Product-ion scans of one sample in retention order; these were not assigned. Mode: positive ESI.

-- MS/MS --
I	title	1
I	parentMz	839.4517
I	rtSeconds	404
m/z,height
131.083,6
133.089,3
145.102,5
147.113,4
159.119,3
206.121,3
537.346,5
539.338,8
599.346,8
600.364,4
659.373,8
719.392,10
777.419,3
777.452,5
779.420,31
780.432,6
829.756,4
835.442,3
836.445,5
836.538,5
837.456,26
839.440,100

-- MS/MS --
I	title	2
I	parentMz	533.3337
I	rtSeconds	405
m/z,height
99.081,9
115.080,5
117.088,5
133.089,5
177.124,5
202.009,5
210.115,6
226.839,6
227.201,59
231.198,7
255.121,7
255.232,79
256.234,15
303.094,6
471.164,6
471.306,6
522.352,8
522.390,8
530.303,25
530.843,6
531.386,100
533.331,85

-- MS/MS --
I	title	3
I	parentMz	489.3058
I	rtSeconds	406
m/z,height
81.071,4
133.085,7
144.078,4
163.144,4
165.849,3
177.115,8
227.203,20
233.226,3
251.058,3
255.232,56
256.235,12
352.275,3
353.262,4
377.213,4
413.288,3
433.296,4
478.310,5
486.266,6
486.307,5
487.269,5
487.359,65
489.306,100

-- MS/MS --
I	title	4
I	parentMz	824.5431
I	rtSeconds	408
m/z,height
255.231,5
256.236,3
595.331,2
820.518,1
820.589,1
821.525,1
824.543,100

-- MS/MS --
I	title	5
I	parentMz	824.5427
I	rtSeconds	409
m/z,height
255.233,4
256.236,3
257.241,2
595.328,3
820.588,3
824.543,100

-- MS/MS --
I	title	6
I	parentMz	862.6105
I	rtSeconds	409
m/z,height
89.061,5
133.085,6
177.113,4
255.233,100
256.236,16
257.239,3
299.257,3
845.589,4
862.611,40

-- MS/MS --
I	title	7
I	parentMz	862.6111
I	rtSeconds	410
m/z,height
89.060,8
133.087,11
177.117,3
221.141,3
255.233,100
256.237,15
845.587,2
859.569,2
862.611,31

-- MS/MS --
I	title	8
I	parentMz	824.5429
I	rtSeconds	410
m/z,height
255.231,3
256.238,5
257.243,1
595.328,3
820.584,3
824.543,100

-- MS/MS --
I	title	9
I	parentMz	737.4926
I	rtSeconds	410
m/z,height
735.487,100
737.495,10

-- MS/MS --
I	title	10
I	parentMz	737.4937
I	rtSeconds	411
m/z,height
735.487,100
737.492,10

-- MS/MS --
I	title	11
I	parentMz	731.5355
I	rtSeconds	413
m/z,height
89.060,5
133.087,6
177.113,4
255.233,100
256.235,17
713.504,6
731.538,16

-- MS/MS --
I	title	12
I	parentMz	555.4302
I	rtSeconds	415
m/z,height
89.061,2
133.086,2
255.233,100
256.237,17
537.399,14
538.404,4
555.430,6

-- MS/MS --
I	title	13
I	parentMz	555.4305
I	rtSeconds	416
m/z,height
89.062,2
133.086,3
255.233,100
256.236,16
537.399,15
538.404,5
555.429,6

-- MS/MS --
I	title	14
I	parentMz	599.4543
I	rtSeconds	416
m/z,height
89.061,4
133.087,3
255.233,100
256.236,17
581.424,12
582.429,3
599.458,9

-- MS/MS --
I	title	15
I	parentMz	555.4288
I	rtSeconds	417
m/z,height
89.060,3
133.087,4
255.233,100
256.236,17
537.400,14
538.401,4
555.431,6

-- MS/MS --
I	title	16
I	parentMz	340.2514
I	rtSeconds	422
m/z,height
80.951,60
91.058,80
151.107,58
158.100,42
165.091,47
165.164,70
173.065,50
177.159,65
187.068,68
225.137,100
251.238,50
262.244,40
303.299,53
327.917,53
338.332,55

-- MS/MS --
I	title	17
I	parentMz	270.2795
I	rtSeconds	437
m/z,height
85.107,7
102.093,6
151.155,4
168.160,4
228.236,29
229.216,5
230.242,4
270.281,100

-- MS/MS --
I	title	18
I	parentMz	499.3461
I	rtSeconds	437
m/z,height
81.071,62
85.101,56
95.087,84
119.088,52
124.082,55
137.137,42
155.103,42
177.107,42
207.207,41
256.238,48
259.238,100
261.227,42
307.253,44
319.312,70
337.290,55
457.346,47
462.895,58
479.395,41
480.397,53
481.338,41
497.283,59
497.336,59

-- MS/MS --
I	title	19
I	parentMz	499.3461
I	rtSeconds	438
m/z,height
79.053,65
81.070,50
83.084,53
87.043,62
95.082,64
111.119,48
120.853,100
147.121,64
163.151,62
177.119,60
179.179,57
188.101,59
197.204,48
205.197,72
213.080,48
219.208,53
259.236,76
261.264,67
282.136,52
338.228,55
453.367,71
497.341,81

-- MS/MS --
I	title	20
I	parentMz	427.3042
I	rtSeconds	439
m/z,height
81.066,5
125.020,4
149.039,5
149.087,4
151.117,5
162.138,4
165.088,6
167.049,3
247.174,4
247.214,5
273.133,4
309.267,4
310.254,5
322.261,5
383.340,3
385.334,5
413.306,3
422.414,3
425.280,3
427.302,100

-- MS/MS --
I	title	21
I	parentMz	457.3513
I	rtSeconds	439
m/z,height
95.089,8
109.104,6
130.087,5
135.113,6
149.092,6
150.137,5
159.123,5
175.074,9
204.117,6
205.125,9
222.148,5
246.240,6
289.208,10
289.249,5
300.047,5
307.266,5
411.278,6
413.342,5
442.335,11
454.365,7
455.394,10
457.347,100

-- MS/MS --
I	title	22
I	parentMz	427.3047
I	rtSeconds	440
m/z,height
128.106,5
149.097,5
163.109,5
165.093,6
165.882,4
171.130,5
175.101,5
189.125,4
225.215,5
252.882,4
278.821,4
313.065,5
368.297,6
371.154,5
401.261,5
409.022,4
409.190,3
410.307,7
425.272,6
427.301,100

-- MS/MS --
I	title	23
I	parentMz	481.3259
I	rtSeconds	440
m/z,height
85.104,6
87.044,17
89.061,17
124.082,6
133.086,21
149.134,5
177.113,23
180.094,6
199.070,5
263.113,5
283.170,9
283.265,100
284.266,18
285.268,7
330.925,6
438.882,8
465.340,6
470.314,5
478.951,7
479.253,9
479.339,29
479.385,9

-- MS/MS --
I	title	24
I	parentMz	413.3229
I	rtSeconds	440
m/z,height
81.070,4
83.091,6
84.088,5
119.080,6
123.116,5
135.076,4
135.118,6
149.135,5
177.102,5
184.116,4
189.134,10
197.033,5
217.116,6
233.225,6
235.244,3
249.182,4
291.281,5
307.263,6
373.163,4
413.323,100

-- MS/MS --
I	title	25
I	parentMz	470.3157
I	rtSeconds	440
m/z,height
89.065,16
123.116,12
146.093,11
155.071,12
156.015,10
189.166,10
231.172,16
239.150,13
239.238,16
283.174,9
283.267,100
284.275,14
285.277,23
294.240,16
309.360,10
310.757,17
382.330,9
405.373,14
407.269,12
428.432,13
468.285,12
468.369,9

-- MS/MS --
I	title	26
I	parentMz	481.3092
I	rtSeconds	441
m/z,height
80.053,2
87.044,5
89.061,20
90.058,3
95.088,3
133.088,18
144.080,2
155.102,2
177.112,5
199.127,3
219.123,3
221.142,4
221.231,3
239.238,6
283.264,57
284.269,18
309.207,3
424.904,2
460.536,2
470.314,3
479.336,18
481.308,100

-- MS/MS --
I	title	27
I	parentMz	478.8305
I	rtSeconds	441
m/z,height
80.056,6
89.061,6
121.066,5
121.100,5
131.073,6
133.089,9
139.149,6
165.085,6
177.115,6
190.949,6
221.138,20
239.234,8
258.239,7
265.168,5
276.145,6
283.177,8
283.264,100
284.234,9
284.267,31
306.248,7
385.724,8
459.260,5

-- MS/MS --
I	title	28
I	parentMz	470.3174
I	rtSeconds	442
m/z,height
81.058,7
87.049,7
89.063,6
118.040,7
123.113,8
133.088,14
137.135,8
144.083,9
155.095,7
165.167,6
166.089,11
215.053,11
283.264,100
284.269,11
285.221,6
285.261,6
288.293,9
303.233,8
441.279,7
443.323,6
467.227,6
470.312,21

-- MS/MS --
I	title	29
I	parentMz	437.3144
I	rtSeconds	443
m/z,height
81.068,11
83.083,10
85.104,13
89.061,33
98.985,100
133.082,18
152.056,12
155.101,12
177.118,12
189.160,12
197.162,14
199.001,11
239.240,42
242.250,12
276.163,11
283.260,88
317.250,14
320.192,14
321.219,14
375.292,16
377.287,14
435.310,16

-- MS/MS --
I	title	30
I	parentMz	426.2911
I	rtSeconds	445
m/z,height
85.104,47
99.078,44
151.147,41
156.074,38
165.091,100
175.095,37
189.127,26
217.052,35
229.133,41
245.240,38
247.172,26
257.051,59
257.221,43
283.258,84
291.224,37
296.180,32
349.287,26
377.226,34
411.216,25
423.211,32

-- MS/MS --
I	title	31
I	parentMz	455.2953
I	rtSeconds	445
m/z,height
80.952,8
91.053,8
121.100,7
124.079,9
128.155,11
165.164,7
201.967,8
203.182,8
205.151,8
207.173,10
218.957,6
283.187,7
283.263,12
337.249,8
365.203,7
379.312,12
409.350,7
437.194,8
451.151,6
453.172,6
453.510,9
455.296,100

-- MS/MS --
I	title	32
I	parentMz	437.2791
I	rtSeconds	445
m/z,height
89.061,8
98.983,52
100.990,8
125.094,6
133.090,7
134.088,7
149.133,7
163.029,6
165.098,5
175.076,7
180.997,6
256.230,9
267.172,6
283.263,47
284.267,5
285.265,11
315.295,5
319.187,5
353.261,5
375.330,6
378.269,22
437.283,100

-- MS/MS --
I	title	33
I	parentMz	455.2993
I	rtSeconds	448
m/z,height
79.053,8
83.088,6
99.044,7
113.131,10
121.105,13
124.082,9
135.113,9
165.087,8
175.152,6
177.113,10
178.956,9
219.216,8
243.216,8
271.148,8
295.239,10
349.243,6
392.334,5
444.375,7
453.282,8
455.298,100

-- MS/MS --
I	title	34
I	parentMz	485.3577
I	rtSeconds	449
m/z,height
89.058,11
97.065,10
133.086,10
134.102,6
163.150,7
172.084,10
173.135,9
309.282,9
313.274,12
336.324,20
424.296,8
427.364,9
454.542,11
483.303,6
483.420,7
485.354,100

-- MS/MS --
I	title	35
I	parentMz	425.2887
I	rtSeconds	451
m/z,height
123.077,6
126.037,5
126.928,4
137.097,12
165.089,13
167.070,6
179.109,4
187.101,7
191.107,5
204.119,7
205.124,6
257.157,6
309.281,4
312.361,4
324.334,8
345.272,8
354.312,5
369.274,4
425.290,100

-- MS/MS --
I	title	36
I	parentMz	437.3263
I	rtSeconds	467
m/z,height
85.100,4
98.985,81
109.106,6
116.995,4
157.099,4
164.938,6
169.198,6
172.996,6
231.136,3
236.241,4
267.172,4
273.225,4
301.290,4
375.196,5
377.309,4
383.750,3
417.329,4
435.011,4
437.321,100

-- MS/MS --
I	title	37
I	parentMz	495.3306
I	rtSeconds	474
m/z,height
81.057,2
85.030,3
89.061,22
95.086,8
97.103,3
98.987,5
133.086,8
166.087,5
173.017,4
177.113,9
178.118,8
221.142,3
222.144,3
227.198,5
265.170,6
267.264,4
311.294,100
312.302,17
335.753,3
353.207,5
415.234,3
492.300,3

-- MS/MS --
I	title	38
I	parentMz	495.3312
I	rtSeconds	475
m/z,height
89.060,21
89.127,2
95.088,3
98.983,5
119.068,3
133.088,9
155.100,3
166.096,3
171.145,3
177.113,22
227.132,3
265.176,3
267.274,3
284.268,3
301.688,4
311.294,100
312.297,28
314.160,3
397.253,3
430.378,3
492.357,3
493.347,6

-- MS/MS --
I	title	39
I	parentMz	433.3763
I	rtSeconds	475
m/z,height
98.985,45
111.117,4
116.997,3
121.065,3
123.074,3
150.067,7
151.075,100
152.079,10
153.053,3
163.110,4
171.168,3
175.076,8
176.086,4
177.094,6
190.963,3
191.105,15
210.998,3
267.166,4
386.801,4
413.361,4
414.351,11
415.362,7

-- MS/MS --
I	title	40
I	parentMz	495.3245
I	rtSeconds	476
m/z,height
81.069,2
85.103,2
87.047,2
89.061,12
98.985,2
111.116,3
133.085,18
155.100,2
175.092,3
177.116,3
189.099,3
189.964,2
199.129,5
210.117,5
221.139,5
267.262,5
311.094,2
311.295,47
312.299,24
460.293,2
493.348,4
495.323,100

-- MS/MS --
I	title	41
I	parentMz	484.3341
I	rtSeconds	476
m/z,height
89.059,11
95.087,4
133.084,7
162.136,6
182.073,5
188.900,5
194.119,4
195.168,4
228.198,5
232.131,5
267.270,4
311.227,4
311.296,100
312.296,20
329.204,4
341.277,4
351.198,5
412.223,4
481.252,7
481.358,5
482.362,4
482.400,11

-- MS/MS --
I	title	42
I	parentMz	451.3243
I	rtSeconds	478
m/z,height
85.101,17
98.986,7
133.086,19
135.092,8
140.153,12
171.137,16
177.115,8
183.177,6
207.133,11
227.195,7
231.017,11
255.207,5
267.268,15
311.297,100
312.301,26
349.350,7
372.232,5
385.134,9
415.249,6
430.341,7

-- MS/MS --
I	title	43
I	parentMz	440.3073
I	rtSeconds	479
m/z,height
83.088,39
109.102,41
125.001,34
135.116,37
144.065,38
162.902,32
165.095,51
201.112,31
203.118,38
203.876,39
227.179,32
299.246,38
310.863,31
311.291,100
312.214,28
312.310,28
336.140,39
342.136,37
423.190,28
424.331,31
425.206,32
438.503,54

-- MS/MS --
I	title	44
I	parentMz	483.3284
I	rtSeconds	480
m/z,height
85.102,4
87.044,7
89.059,6
101.099,4
109.100,4
117.091,10
133.086,4
199.169,6
221.962,4
228.131,4
243.175,4
248.198,5
272.197,5
278.173,6
283.261,4
312.304,4
336.331,5
344.342,4
437.651,4
481.260,7
481.347,10
483.333,100

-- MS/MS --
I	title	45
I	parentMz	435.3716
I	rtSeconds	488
m/z,height
81.071,8
85.100,6
98.985,100
115.052,7
116.997,14
131.087,6
152.089,10
153.049,8
153.084,5
197.013,7
203.135,6
213.009,10
227.199,7
229.006,8
267.171,20
375.036,5
377.311,7
395.186,4
414.357,5
429.189,6
433.254,5

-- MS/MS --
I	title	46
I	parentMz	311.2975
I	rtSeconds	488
m/z,height
95.092,4
97.103,2
101.097,4
270.279,6
274.089,3
311.295,100

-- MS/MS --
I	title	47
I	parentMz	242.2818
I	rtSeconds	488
m/z,height
85.102,13
181.212,4
213.122,3
225.111,4
240.202,3
242.284,100

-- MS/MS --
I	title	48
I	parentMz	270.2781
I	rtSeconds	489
m/z,height
85.102,6
111.114,6
154.891,7
171.080,6
179.102,7
270.281,100

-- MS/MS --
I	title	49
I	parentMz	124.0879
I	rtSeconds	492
m/z,height
83.063,6
124.088,100

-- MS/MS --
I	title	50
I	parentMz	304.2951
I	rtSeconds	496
m/z,height
131.088,7
155.183,6
171.142,6
173.135,7
181.163,11
300.971,5
302.167,6
302.303,5
304.300,100

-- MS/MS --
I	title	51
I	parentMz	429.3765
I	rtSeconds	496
m/z,height
122.072,7
149.098,13
159.115,7
164.083,8
165.091,100
166.090,8
167.070,7
185.124,8
192.113,9
205.118,15
214.994,11
217.160,7
219.141,9
229.006,8
336.329,8
345.276,8
359.280,9
359.303,9
427.213,8
427.304,94
427.376,9
429.375,66

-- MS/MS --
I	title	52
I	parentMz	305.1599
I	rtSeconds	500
m/z,height
80.051,20
149.077,24
260.197,22
264.830,15
305.158,100

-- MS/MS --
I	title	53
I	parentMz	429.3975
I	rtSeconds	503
m/z,height
109.102,100
110.104,9
127.114,21
137.135,3
141.160,5
153.045,3
165.096,13
174.099,3
191.114,6
197.156,4
207.104,5
229.003,3
267.262,8
285.280,4
330.134,5
373.340,5
393.370,18
394.381,4
411.389,7
423.260,3
427.235,3
427.289,8

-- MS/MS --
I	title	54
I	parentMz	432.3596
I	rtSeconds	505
m/z,height
98.984,100
109.103,27
116.992,8
134.893,7
151.074,9
152.082,7
164.085,36
165.090,9
166.094,10
175.080,7
189.092,9
190.097,9
191.108,58
192.112,16
195.002,7
213.005,8
217.124,7
267.177,6
394.380,5
414.356,8
430.380,8
432.363,49

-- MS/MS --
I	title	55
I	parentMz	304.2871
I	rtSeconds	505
m/z,height
80.049,100
88.074,52
233.136,71
240.886,38
283.762,56
284.294,38

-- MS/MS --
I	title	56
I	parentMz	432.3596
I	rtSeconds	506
m/z,height
98.985,44
109.103,7
137.061,8
151.076,21
152.083,11
163.076,6
163.113,3
164.084,21
165.090,7
175.075,5
176.084,4
188.115,5
189.091,20
191.107,100
192.113,17
194.992,3
217.121,5
229.004,3
283.279,3
414.347,13
415.345,5
432.361,89

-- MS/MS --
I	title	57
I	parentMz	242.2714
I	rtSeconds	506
m/z,height
81.622,16
85.101,100
144.344,12
145.318,17

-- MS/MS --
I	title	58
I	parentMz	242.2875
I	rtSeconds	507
m/z,height
85.103,15
167.146,3
208.882,2
223.197,2
225.183,4
231.905,4
242.286,100

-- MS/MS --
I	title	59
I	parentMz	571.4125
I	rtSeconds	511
m/z,height
81.071,8
115.079,11
115.111,24
117.090,23
165.089,22
173.155,14
175.111,10
191.131,9
227.203,8
233.195,9
243.171,8
261.090,13
273.178,8
275.118,8
276.898,11
284.293,10
287.183,10
301.216,10
371.237,9
568.562,17
569.403,100
571.417,76

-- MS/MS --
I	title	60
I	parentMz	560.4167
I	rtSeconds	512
m/z,height
79.067,14
83.059,11
87.043,14
91.064,11
101.099,15
108.097,18
115.077,28
117.090,13
124.085,13
133.085,10
165.090,13
173.151,20
175.120,17
175.132,19
191.129,10
203.186,12
231.211,13
233.176,11
311.295,11
557.441,100
557.527,14
558.443,63

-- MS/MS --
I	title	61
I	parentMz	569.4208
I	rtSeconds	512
m/z,height
85.102,31
115.074,100
115.095,48
115.111,37
117.095,91
175.134,80
185.139,39
189.128,31
227.207,28
244.177,49
282.282,75
346.116,27
379.735,28
417.251,36
429.282,48
430.282,29
445.322,29
446.836,27
503.312,30
563.287,31
566.568,50
566.609,52

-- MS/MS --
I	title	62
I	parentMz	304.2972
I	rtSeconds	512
m/z,height
80.049,3
149.104,6
165.055,7
230.248,7
262.833,7
302.312,5
304.301,100

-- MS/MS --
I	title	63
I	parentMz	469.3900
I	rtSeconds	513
m/z,height
89.062,7
153.001,7
166.064,5
211.113,10
228.214,10
230.202,8
383.356,6
388.120,6
443.254,5
466.536,40
467.267,7
467.305,9
467.340,20
467.539,8
469.387,100

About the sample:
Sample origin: Homo sapiens
MS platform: maXis
Study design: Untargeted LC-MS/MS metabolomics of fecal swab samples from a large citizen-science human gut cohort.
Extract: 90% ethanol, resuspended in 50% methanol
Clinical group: unhealthy (not otherwise specified)
Material: feces
Dataset: AmericanGut3K dataset
